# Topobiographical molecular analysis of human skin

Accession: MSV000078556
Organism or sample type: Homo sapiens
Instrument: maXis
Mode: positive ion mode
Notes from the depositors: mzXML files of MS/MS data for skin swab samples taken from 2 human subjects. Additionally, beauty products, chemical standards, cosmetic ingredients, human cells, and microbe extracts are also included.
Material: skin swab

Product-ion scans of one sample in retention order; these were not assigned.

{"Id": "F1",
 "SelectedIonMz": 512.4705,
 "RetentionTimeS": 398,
 "x": [495.389,133.086,327.200,496.393,257.245,177.112,221.140,497.388,328.199,213.220,301.274,505.862,497.344,131.068],
 "ab": [100,29,25,24,19,17,16,10,10,8,8,7,6,6]}

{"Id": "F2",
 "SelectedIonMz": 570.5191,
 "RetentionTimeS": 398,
 "x": [553.429,554.440,371.227,133.086,177.111,271.267,372.225,309.194,316.290,337.107,183.207,221.139,465.386,365.133],
 "ab": [100,44,44,33,22,17,15,13,12,11,11,11,10,10]}

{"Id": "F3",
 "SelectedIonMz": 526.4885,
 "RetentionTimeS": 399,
 "x": [509.403,327.201,510.408,133.086,271.261,177.112,511.417,221.139,283.178,466.375,494.320,113.131,151.098,421.353],
 "ab": [100,52,45,17,15,12,11,9,9,8,8,7,7,6]}

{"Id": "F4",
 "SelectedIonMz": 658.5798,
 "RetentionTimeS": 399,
 "x": [641.483,642.488,265.165,459.279,643.469,271.263,221.142,460.275,613.708,283.176,196.085,309.186,310.193,135.117],
 "ab": [100,39,32,29,28,23,20,19,17,15,15,15,15,14]}

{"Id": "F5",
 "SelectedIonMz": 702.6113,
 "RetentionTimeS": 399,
 "x": [365.138,685.505,605.430,686.514,606.423,133.085,607.432,271.262,687.523,315.287,353.216,503.303,627.467,641.483],
 "ab": [100,90,82,53,35,32,24,23,22,18,16,15,12,12]}

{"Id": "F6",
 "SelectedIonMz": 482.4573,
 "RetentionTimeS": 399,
 "x": [465.378,283.174,466.381,133.086,177.112,271.262,284.177,315.289,221.138,467.389,377.324,239.146,178.116,272.265],
 "ab": [100,69,38,23,15,11,6,6,5,5,5,4,3,3]}

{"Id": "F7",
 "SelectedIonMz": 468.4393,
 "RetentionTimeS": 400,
 "x": [451.362,283.177,133.086,221.138,452.365,257.244,453.373,258.252,301.268,177.112,213.216,319.282,271.263,415.251],
 "ab": [100,32,19,18,13,11,11,9,9,8,7,6,6,6]}

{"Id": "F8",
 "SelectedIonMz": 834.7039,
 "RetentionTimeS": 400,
 "x": [737.505,817.596,738.502,818.588,133.084,739.514,315.289,277.094,353.219,397.246,728.758,265.177,177.110,271.262],
 "ab": [100,43,35,24,19,19,15,15,14,14,12,12,11,11]}

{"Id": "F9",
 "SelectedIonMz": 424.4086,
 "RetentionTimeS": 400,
 "x": [407.336,133.085,239.150,408.343,177.112,257.250,409.343,318.201,301.276,240.151,221.135,422.353,213.222,363.307],
 "ab": [100,38,31,21,20,15,11,10,10,9,8,8,7,7]}

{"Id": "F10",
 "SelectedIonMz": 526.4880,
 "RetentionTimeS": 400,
 "x": [509.405,510.409,327.203,133.084,183.209,177.112,283.176,221.136,511.406,239.146,271.262,465.383,265.171,421.350],
 "ab": [100,45,39,26,14,12,12,11,10,9,7,7,6,6]}

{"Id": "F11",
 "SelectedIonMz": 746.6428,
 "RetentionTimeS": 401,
 "x": [729.536,133.085,730.536,221.141,177.112,315.293,265.162,547.328,397.238,271.264,649.451,309.183,316.294,183.207],
 "ab": [100,34,33,29,27,22,19,18,17,16,14,12,12,11]}

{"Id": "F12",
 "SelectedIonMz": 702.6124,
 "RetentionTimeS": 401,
 "x": [685.509,365.136,686.512,503.302,353.218,221.136,316.287,315.289,177.112,653.946,515.206,117.097,641.475,687.512],
 "ab": [100,70,61,45,33,30,21,18,18,18,16,15,15,15]}

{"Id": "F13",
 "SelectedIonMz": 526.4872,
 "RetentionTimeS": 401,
 "x": [509.405,327.200,510.408,177.113,133.086,328.202,221.137,265.163,315.287,183.211,309.188,316.292,178.115,511.416],
 "ab": [100,77,22,18,15,13,12,11,8,8,7,7,6,6]}

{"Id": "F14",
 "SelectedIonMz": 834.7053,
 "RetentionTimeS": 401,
 "x": [737.507,818.589,133.089,738.503,817.596,365.136,820.584,221.139,529.325,127.153,211.161,719.490,177.108,389.881],
 "ab": [100,57,43,43,36,26,25,23,21,20,19,19,18,18]}

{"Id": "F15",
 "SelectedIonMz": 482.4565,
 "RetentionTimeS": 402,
 "x": [465.378,283.174,133.086,466.384,177.111,221.138,315.289,384.240,239.149,183.209,271.265,284.179,377.325,467.391],
 "ab": [100,72,34,25,17,12,8,8,8,7,7,7,6,5]}

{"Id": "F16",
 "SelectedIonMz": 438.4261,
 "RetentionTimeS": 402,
 "x": [421.353,239.149,422.351,133.086,195.123,177.112,183.213,423.356,271.261,421.417,89.062,340.307,347.797,405.758],
 "ab": [100,91,23,19,14,10,9,9,7,6,6,5,5,5]}

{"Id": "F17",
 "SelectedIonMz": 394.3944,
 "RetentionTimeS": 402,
 "x": [377.324,195.123,133.084,378.328,379.324,177.110,196.127,199.126,141.166,261.255,107.088,119.087,183.070,238.891],
 "ab": [100,82,30,29,11,10,9,8,7,7,7,7,7,7]}

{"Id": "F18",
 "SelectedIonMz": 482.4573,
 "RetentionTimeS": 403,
 "x": [465.378,283.175,466.379,177.112,133.086,467.381,183.208,221.137,265.171,285.177,384.239,239.152,271.256,284.180],
 "ab": [100,67,33,25,18,10,8,7,7,6,5,5,5,4]}

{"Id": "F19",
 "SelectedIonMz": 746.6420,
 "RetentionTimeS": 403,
 "x": [729.532,730.549,177.113,133.085,547.331,265.167,353.208,271.090,311.206,625.373,107.082,221.141,239.060,560.532],
 "ab": [100,33,18,17,14,12,12,10,10,10,10,10,10,9]}

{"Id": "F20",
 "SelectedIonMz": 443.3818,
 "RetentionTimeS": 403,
 "x": [141.114,289.167,178.997,144.075,304.924,423.172,153.089,271.270,288.119,141.133,142.118,147.117,281.244,351.698],
 "ab": [100,83,63,61,61,56,54,54,54,51,51,51,51,51]}

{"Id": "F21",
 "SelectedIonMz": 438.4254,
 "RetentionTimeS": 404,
 "x": [239.150,421.353,177.112,133.086,422.355,240.151,183.210,334.675,97.105,338.985,155.096,249.048,334.090,109.097],
 "ab": [100,98,34,31,25,20,13,8,7,7,7,7,7,6]}

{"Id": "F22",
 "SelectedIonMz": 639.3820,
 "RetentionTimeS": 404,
 "x": [337.103,325.197,338.103,177.112,459.277,133.084,637.435,183.208,221.141,265.163,267.046,326.201,271.263,553.419],
 "ab": [100,70,26,22,20,16,14,12,11,11,11,10,9,9]}

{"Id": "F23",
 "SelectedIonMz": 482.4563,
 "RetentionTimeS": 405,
 "x": [465.378,283.176,466.379,284.175,133.085,177.112,221.141,467.380,315.290,178.115,183.212,285.175,444.098,272.276],
 "ab": [100,77,34,19,14,12,10,7,7,6,5,5,4,3]}

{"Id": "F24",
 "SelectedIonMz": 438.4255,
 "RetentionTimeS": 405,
 "x": [239.149,421.354,133.086,422.354,177.112,240.154,151.097,423.357,221.138,178.119,222.141,183.208,327.195,340.210],
 "ab": [100,76,34,25,21,12,9,8,7,6,5,5,4,4]}

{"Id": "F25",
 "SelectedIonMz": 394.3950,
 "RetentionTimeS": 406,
 "x": [195.123,377.325,133.086,378.330,177.111,379.337,151.093,196.127,135.105,183.207,296.197,113.133,221.983,303.094],
 "ab": [100,42,17,13,11,9,6,6,5,4,4,4,3,3]}

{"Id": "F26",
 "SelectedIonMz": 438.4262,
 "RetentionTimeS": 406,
 "x": [239.149,421.352,422.354,133.085,240.151,177.113,195.121,183.209,151.096,221.137,423.361,271.267],
 "ab": [100,68,26,24,9,7,6,5,4,3,3,3]}

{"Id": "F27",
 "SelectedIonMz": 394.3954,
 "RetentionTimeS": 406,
 "x": [195.123,377.326,196.126,378.329,133.085,177.113,127.147,151.096,195.161,113.136,183.210,271.263],
 "ab": [100,43,16,15,10,8,4,4,4,4,4,4]}

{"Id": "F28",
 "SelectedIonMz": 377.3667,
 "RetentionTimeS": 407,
 "x": [195.122,133.086,196.129,245.114,215.993,149.057,133.047,227.233,241.183,127.144,151.096,333.296,167.108,134.088],
 "ab": [100,46,27,10,9,9,8,8,8,8,8,8,7,7]}

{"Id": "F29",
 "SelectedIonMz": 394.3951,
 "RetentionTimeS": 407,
 "x": [195.123,377.325,378.329,196.126,133.086,177.113,183.210,151.097,107.070],
 "ab": [100,59,17,10,10,7,4,4,3]}

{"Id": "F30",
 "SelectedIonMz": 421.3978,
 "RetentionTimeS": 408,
 "x": [239.149,133.086,177.112,240.151,195.123,337.110,113.135,151.093,221.139,89.069,135.103,142.172,183.215,222.143],
 "ab": [100,66,25,15,15,13,12,11,10,7,7,7,7,7]}

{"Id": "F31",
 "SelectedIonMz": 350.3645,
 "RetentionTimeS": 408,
 "x": [151.097,333.302,133.086,183.212,152.102,127.147,153.100,97.066,271.265,286.004,315.139,326.082,235.126,224.893],
 "ab": [100,36,23,13,12,12,9,8,7,7,7,7,6,6]}

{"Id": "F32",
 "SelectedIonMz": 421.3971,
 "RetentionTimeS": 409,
 "x": [239.148,133.086,151.097,177.111,240.150,183.206,419.326,202.167,210.108,377.319,141.161,221.137,109.104,149.023],
 "ab": [100,48,29,24,11,9,9,9,8,8,8,8,7,7]}

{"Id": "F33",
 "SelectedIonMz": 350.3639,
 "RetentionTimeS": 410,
 "x": [151.096,333.300,133.085,152.102,113.133,107.071,141.161,334.307,143.103,183.105,267.010,134.090,295.834,344.896],
 "ab": [100,31,15,10,9,8,7,6,4,4,4,4,4,4]}

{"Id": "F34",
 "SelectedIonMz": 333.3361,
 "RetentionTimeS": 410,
 "x": [149.059,105.032,151.097,150.064,141.164,89.058,314.719,297.701,149.038,331.298,133.086,212.046,107.037,223.122],
 "ab": [100,29,18,17,6,5,5,5,5,5,4,4,4,4]}

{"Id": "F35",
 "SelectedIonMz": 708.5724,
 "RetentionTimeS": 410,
 "x": [365.136,366.140,367.142,337.101,157.103,177.112,520.963,142.075,368.136,545.478,366.191,179.947,355.276,392.032],
 "ab": [100,26,8,7,5,5,5,5,5,5,5,4,4,4]}

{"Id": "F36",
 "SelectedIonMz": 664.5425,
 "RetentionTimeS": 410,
 "x": [375.272,341.232,328.207,660.512,162.139,132.074,209.080,213.119,437.236,531.265,661.518,170.092,354.077,541.186],
 "ab": [100,96,92,92,88,85,85,85,81,81,81,77,77,77]}

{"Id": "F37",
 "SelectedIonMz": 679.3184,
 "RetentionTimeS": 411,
 "x": [365.135,337.104,366.138,338.108,367.139,251.086,339.116],
 "ab": [100,50,33,13,5,3,3]}

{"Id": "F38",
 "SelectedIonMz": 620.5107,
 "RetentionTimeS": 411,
 "x": [616.482,617.529,382.182,223.113,461.715,525.087,340.876,601.427,244.974,416.055,600.502,417.257,429.171,511.612],
 "ab": [100,100,89,86,82,82,75,75,71,71,71,68,68,68]}

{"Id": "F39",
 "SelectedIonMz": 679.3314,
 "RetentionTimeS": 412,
 "x": [365.136,337.104,338.108,366.138,635.391,367.140,551.577,437.078],
 "ab": [100,40,20,20,4,4,4,4]}

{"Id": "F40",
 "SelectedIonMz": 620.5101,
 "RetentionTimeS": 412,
 "x": [337.108,165.025,215.018,570.679,300.993,365.826,418.252,542.616,289.139,352.160,496.697],
 "ab": [100,77,70,70,67,67,67,67,63,63,63]}

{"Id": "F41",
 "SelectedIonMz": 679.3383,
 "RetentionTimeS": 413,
 "x": [365.134,337.103,366.139,338.108,367.139,339.106,677.482,383.154,225.006,100.086,105.035,427.291,487.072],
 "ab": [100,62,28,17,5,5,4,4,4,3,3,3,3]}

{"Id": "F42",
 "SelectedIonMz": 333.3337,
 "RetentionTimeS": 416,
 "x": [149.060,150.061,105.033,151.098,137.093,171.102,309.912,152.102,111.029,153.106,251.092],
 "ab": [100,30,28,16,6,6,6,5,5,5,5]}

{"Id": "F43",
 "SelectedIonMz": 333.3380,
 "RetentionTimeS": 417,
 "x": [149.060,151.097,150.063,105.033,133.085],
 "ab": [100,11,11,8,3]}

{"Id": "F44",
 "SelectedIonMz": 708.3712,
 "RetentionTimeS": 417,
 "x": [365.135,366.140,367.146,105.071,119.089,137.097,215.126,245.222,340.212,400.226,160.994,309.083,409.041,450.860],
 "ab": [100,34,9,5,5,5,5,5,5,5,4,4,4,4]}

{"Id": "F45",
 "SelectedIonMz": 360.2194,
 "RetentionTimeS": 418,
 "x": [163.074,105.033,164.079,293.036],
 "ab": [100,23,13,3]}

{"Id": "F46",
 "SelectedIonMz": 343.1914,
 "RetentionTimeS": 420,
 "x": [163.075,105.034,164.078,149.067,91.056,141.003,212.049,318.181,269.103,106.036,133.102,139.074,207.050,273.038],
 "ab": [100,30,16,7,6,6,6,6,6,5,5,5,5,5]}

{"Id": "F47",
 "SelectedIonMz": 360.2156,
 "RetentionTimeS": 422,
 "x": [163.075,164.079,105.034,162.945,158.967,215.023],
 "ab": [100,28,21,5,5,4]}

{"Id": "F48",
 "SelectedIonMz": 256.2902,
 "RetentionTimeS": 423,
 "x": [233.892,183.910,231.930,213.924,123.117,191.185,163.077],
 "ab": [100,61,58,56,53,53,39]}

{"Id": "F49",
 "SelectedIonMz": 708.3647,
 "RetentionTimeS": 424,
 "x": [365.136,366.137,367.147,705.989,256.941,324.196,111.081,251.070,337.190,408.342,592.514,603.873,177.112,621.352],
 "ab": [100,38,12,6,6,6,5,5,5,5,5,5,5,5]}

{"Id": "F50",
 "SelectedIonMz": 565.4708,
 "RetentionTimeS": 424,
 "x": [556.898,559.381,405.951,111.069,544.494,557.898,341.905,350.267,340.208,373.710,397.229,425.234,557.387,249.168],
 "ab": [100,49,39,34,32,32,30,30,29,29,29,29,29,28]}

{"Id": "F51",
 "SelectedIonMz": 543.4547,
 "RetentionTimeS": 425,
 "x": [534.877,535.390,537.357,337.102,535.900,133.083,537.871,541.399,348.113,365.127,327.200,274.209,235.114,436.781],
 "ab": [100,95,63,49,44,32,28,28,27,27,25,23,22,22]}

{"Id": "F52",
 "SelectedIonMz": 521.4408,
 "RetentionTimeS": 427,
 "x": [512.870,513.374,515.350,515.854,133.085,417.220,124.082,313.289,209.049,513.872,102.065,504.348,516.286,394.808],
 "ab": [100,75,22,17,17,13,12,12,11,11,11,11,11,10]}

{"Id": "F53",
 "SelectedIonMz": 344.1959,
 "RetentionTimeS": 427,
 "x": [163.075,105.033,164.077,309.216,165.077,150.069,279.900,303.793,324.003,106.037],
 "ab": [100,46,13,7,6,6,5,5,5,4]}

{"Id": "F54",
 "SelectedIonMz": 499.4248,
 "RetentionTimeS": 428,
 "x": [490.859,491.358,491.861,493.338,133.086,131.071,494.343,375.195,472.319,493.843,449.827,102.072,385.247,395.234],
 "ab": [100,89,34,33,24,15,12,11,10,10,10,9,9,9]}

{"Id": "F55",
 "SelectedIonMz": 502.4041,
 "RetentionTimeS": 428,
 "x": [490.860,500.371,499.870,499.372,493.837,494.337,384.735,491.864,492.364,500.873,491.355,155.182,133.086,327.749],
 "ab": [100,99,92,72,50,46,35,34,34,27,25,24,22,20]}

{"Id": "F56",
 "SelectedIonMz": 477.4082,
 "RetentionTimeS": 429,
 "x": [468.846,471.321,469.346,133.085,362.725,469.845,471.822,413.274,370.734,373.213,373.722,281.049,337.111,460.331],
 "ab": [100,57,53,31,20,19,18,12,12,11,11,11,11,11]}

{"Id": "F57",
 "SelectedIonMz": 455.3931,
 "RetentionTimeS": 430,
 "x": [446.832,449.308,447.334,141.115,447.838,351.193,449.811,435.780,438.320,434.073,312.810,155.106,241.130,287.081],
 "ab": [100,40,24,14,12,10,10,9,9,8,8,8,8,8]}

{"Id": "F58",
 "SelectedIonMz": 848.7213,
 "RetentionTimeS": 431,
 "x": [831.596,832.602,133.085,134.088,833.606,285.280,162.116,260.966,337.104,722.984,806.277,831.784,422.099,362.079],
 "ab": [100,43,42,35,30,29,22,22,22,22,22,22,21,20]}

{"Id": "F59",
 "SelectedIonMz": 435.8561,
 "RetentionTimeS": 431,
 "x": [427.297,428.304,425.819,424.819,329.185,427.801,425.317,326.703,433.331,254.140,416.304,329.686,434.331,239.149],
 "ab": [100,29,28,28,26,23,21,20,19,18,18,17,15,15]}

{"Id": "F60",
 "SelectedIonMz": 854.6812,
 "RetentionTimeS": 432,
 "x": [850.617,105.035,233.082,177.110,419.212,522.144,107.971,354.271,418.289,543.163,851.632,365.140],
 "ab": [100,96,96,87,87,87,83,83,79,79,67,62]}

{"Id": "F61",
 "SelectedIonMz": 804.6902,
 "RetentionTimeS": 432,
 "x": [787.582,788.580,177.112,789.587,320.900,338.099,243.883,292.102,479.911,794.818,451.844,569.345,652.478,133.091],
 "ab": [100,54,30,28,21,19,18,17,17,17,16,16,16,16]}

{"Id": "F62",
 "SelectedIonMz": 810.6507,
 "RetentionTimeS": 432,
 "x": [337.111,806.605,256.823,728.925,450.295,251.070,640.115,807.068,808.090,232.202,365.135,808.635],
 "ab": [100,76,64,57,52,50,48,48,48,45,45,43]}

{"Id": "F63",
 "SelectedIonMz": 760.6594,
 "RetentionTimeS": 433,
 "x": [743.547,177.112,744.552,757.603,614.856,329.301,738.884,309.209,341.170,584.252,373.338,462.123,745.549,337.109],
 "ab": [100,60,60,43,41,40,40,38,38,38,37,37,37,35]}

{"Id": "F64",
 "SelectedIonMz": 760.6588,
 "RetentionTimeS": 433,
 "x": [743.552,744.552,177.107,462.096,133.086,337.105,449.306,329.302,745.558,177.139,105.032,175.097,520.055,250.179],
 "ab": [100,69,47,31,27,27,27,25,25,23,22,22,22,21]}

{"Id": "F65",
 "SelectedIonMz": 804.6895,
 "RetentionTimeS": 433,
 "x": [325.084,507.993,283.256,241.247,525.410,177.115,209.152,461.399,531.998,730.455,143.084,279.092,365.131,761.328],
 "ab": [100,93,76,72,72,69,69,69,69,69,66,66,66,66]}

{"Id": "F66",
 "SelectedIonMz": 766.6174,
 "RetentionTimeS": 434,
 "x": [762.594,766.621,384.779,111.043,590.294,161.092,452.136,762.898,764.398,133.086,501.979,633.462,684.787,764.558],
 "ab": [100,65,60,58,53,50,50,50,50,48,48,48,48,42]}

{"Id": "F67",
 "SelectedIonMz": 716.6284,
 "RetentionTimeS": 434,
 "x": [699.527,700.524,285.272,133.086,701.535,353.226,237.124,329.304,503.313,221.136,177.107,415.248,155.095,265.163],
 "ab": [100,38,37,36,27,22,15,15,15,14,13,12,12,12]}

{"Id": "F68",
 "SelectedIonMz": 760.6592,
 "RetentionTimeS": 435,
 "x": [444.086,743.552,189.102,744.553,241.257,395.831,449.305,485.664,114.851,285.280,591.135,329.305,701.390,745.546],
 "ab": [100,97,84,84,74,74,74,74,71,71,71,68,68,68]}

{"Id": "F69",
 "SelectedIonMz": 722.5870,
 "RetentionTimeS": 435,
 "x": [719.549,171.915,283.260,428.240,272.171,418.301,572.842,589.400,718.547,281.829,704.531,720.571,720.623],
 "ab": [100,88,88,85,81,81,81,77,77,73,73,73,73]}

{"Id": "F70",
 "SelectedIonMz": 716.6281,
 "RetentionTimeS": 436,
 "x": [699.530,700.528,221.150,285.279,265.161,337.102,177.110,503.302,479.392,701.530,688.173,321.806,381.094,519.127],
 "ab": [100,72,41,39,31,31,30,26,23,21,20,19,19,19]}

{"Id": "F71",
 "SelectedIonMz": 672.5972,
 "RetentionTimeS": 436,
 "x": [655.498,656.499,285.282,163.077,329.303,461.382,459.272,373.329,177.111,337.098,611.473,657.508,221.143,133.083],
 "ab": [100,44,28,21,19,19,18,17,15,15,14,13,13,12]}

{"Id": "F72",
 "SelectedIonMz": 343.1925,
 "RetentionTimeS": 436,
 "x": [163.075,105.033,106.036,164.078,341.300,193.123,223.167,127.111,338.205,119.039,308.947,267.062,331.218,91.050],
 "ab": [100,23,21,19,7,6,6,6,6,6,6,6,6,5]}

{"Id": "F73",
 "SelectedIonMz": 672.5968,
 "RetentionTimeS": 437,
 "x": [655.499,656.503,133.087,329.309,177.113,105.032,285.279,417.346,658.503,337.106,487.028,459.293,366.146,391.339],
 "ab": [100,38,23,22,21,15,13,11,11,10,10,9,9,9]}

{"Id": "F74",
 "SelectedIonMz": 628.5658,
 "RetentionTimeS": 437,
 "x": [611.472,612.481,133.084,613.475,285.286,330.311,567.443,265.159,329.301,177.113,415.250,175.099,205.149,241.253],
 "ab": [100,55,26,25,24,17,16,14,14,12,11,11,11,10]}

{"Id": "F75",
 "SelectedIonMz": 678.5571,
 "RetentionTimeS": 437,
 "x": [365.136,337.105,366.140,338.110,367.147,339.121,674.537],
 "ab": [100,40,21,12,5,4,4]}

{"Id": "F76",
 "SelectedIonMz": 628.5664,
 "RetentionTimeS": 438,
 "x": [611.473,612.479,285.281,177.112,133.086,134.088,221.137,613.481,415.252,241.249,265.171,329.299,146.115,365.134],
 "ab": [100,32,29,27,20,19,19,18,15,13,11,11,9,9]}

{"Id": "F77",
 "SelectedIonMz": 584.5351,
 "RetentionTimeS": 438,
 "x": [567.446,568.447,371.227,285.277,221.139,329.305,133.085,479.393,177.112,286.283,569.457,330.308,365.128,89.060],
 "ab": [100,63,40,33,30,28,26,26,24,22,20,20,19,18]}

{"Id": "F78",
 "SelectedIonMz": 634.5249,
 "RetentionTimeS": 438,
 "x": [366.147,365.131,337.197,493.265,144.001,525.182,572.076,289.139,323.137,353.291,339.113,389.061,631.507],
 "ab": [100,78,65,62,59,59,59,57,57,57,54,54,54]}

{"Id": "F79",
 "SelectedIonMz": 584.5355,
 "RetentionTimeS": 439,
 "x": [567.446,568.449,177.111,285.278,133.085,329.304,371.228,197.225,221.139,241.256,479.392,569.452,337.108,353.217],
 "ab": [100,44,24,22,19,13,13,12,9,9,8,8,5,5]}

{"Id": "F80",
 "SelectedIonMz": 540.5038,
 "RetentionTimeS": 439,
 "x": [523.419,524.423,327.202,329.304,133.087,221.137,177.113,265.168,239.148,498.484,479.392,525.432,105.039,222.137],
 "ab": [100,22,19,15,12,10,9,9,9,8,7,6,5,5]}

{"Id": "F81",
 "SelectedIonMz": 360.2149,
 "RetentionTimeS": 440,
 "x": [163.075,105.032,164.079,106.034,250.079,195.048,133.102,195.971],
 "ab": [100,21,11,5,5,4,3,3]}

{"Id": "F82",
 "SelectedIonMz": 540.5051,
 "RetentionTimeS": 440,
 "x": [523.419,524.426,133.085,327.201,177.110,285.277,197.229,329.304,435.370,221.139,241.251,283.171,498.481,178.117],
 "ab": [100,41,24,13,11,10,8,7,6,5,5,5,4,4]}

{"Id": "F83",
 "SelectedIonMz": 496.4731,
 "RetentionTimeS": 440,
 "x": [479.395,283.176,480.400,133.086,177.087,435.367,481.410,285.295,285.194,151.118,197.013,197.233,265.161,461.322],
 "ab": [100,56,29,22,15,12,10,9,8,8,8,8,8,8]}

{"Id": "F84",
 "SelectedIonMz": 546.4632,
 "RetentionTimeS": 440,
 "x": [337.105,338.105,269.181,100.048,330.101,460.392,519.956,405.214],
 "ab": [100,93,54,52,50,43,43,41]}

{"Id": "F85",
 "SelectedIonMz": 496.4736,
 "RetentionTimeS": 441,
 "x": [479.392,480.398,283.173,133.085,177.111,481.396,221.136,285.278,330.309,265.160,178.115,329.306,284.180,241.256],
 "ab": [100,33,20,15,12,11,10,9,5,4,4,4,4,3]}

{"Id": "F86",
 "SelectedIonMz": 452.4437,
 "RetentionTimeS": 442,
 "x": [435.369,239.149,133.084,436.370,437.376,221.140,177.112,407.342,141.110,285.278,259.174,246.058,195.120,452.445],
 "ab": [100,32,24,22,14,9,9,8,7,7,6,6,6,6]}

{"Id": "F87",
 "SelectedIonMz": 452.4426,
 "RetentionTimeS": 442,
 "x": [435.369,436.369,239.148,177.114,241.249,285.279,133.086,221.138,329.304,286.281,365.127,240.147,330.312,349.847],
 "ab": [100,26,26,11,10,8,8,6,6,5,5,5,4,4]}

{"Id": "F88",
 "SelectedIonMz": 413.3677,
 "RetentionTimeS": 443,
 "x": [395.372,368.798,396.366,91.056,107.080,192.910,309.024,348.992,193.178,269.217,287.266,298.264,131.087,343.959],
 "ab": [100,94,85,79,76,70,67,67,64,64,64,64,61,61]}

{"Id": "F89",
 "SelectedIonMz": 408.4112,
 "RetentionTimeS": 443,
 "x": [391.342,195.121,392.343,177.111,133.088,393.350,285.280,365.132,189.162,151.095,197.997,218.199,151.147,160.993],
 "ab": [100,53,40,32,22,14,14,13,9,9,9,9,9,9]}

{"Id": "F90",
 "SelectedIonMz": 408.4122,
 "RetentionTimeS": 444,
 "x": [391.341,195.122,392.343,133.087,127.149,177.112,196.124,251.045,111.121,285.274,366.142,365.135,95.088,239.245],
 "ab": [100,41,25,14,13,13,12,12,10,10,10,9,9,7]}

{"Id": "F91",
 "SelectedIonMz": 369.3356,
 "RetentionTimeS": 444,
 "x": [367.142,278.064,337.237,107.971,131.090,253.071,310.974,299.887,105.067,168.014,184.890,133.127,253.904,217.079],
 "ab": [100,31,25,23,23,23,22,21,20,20,20,19,19,18]}
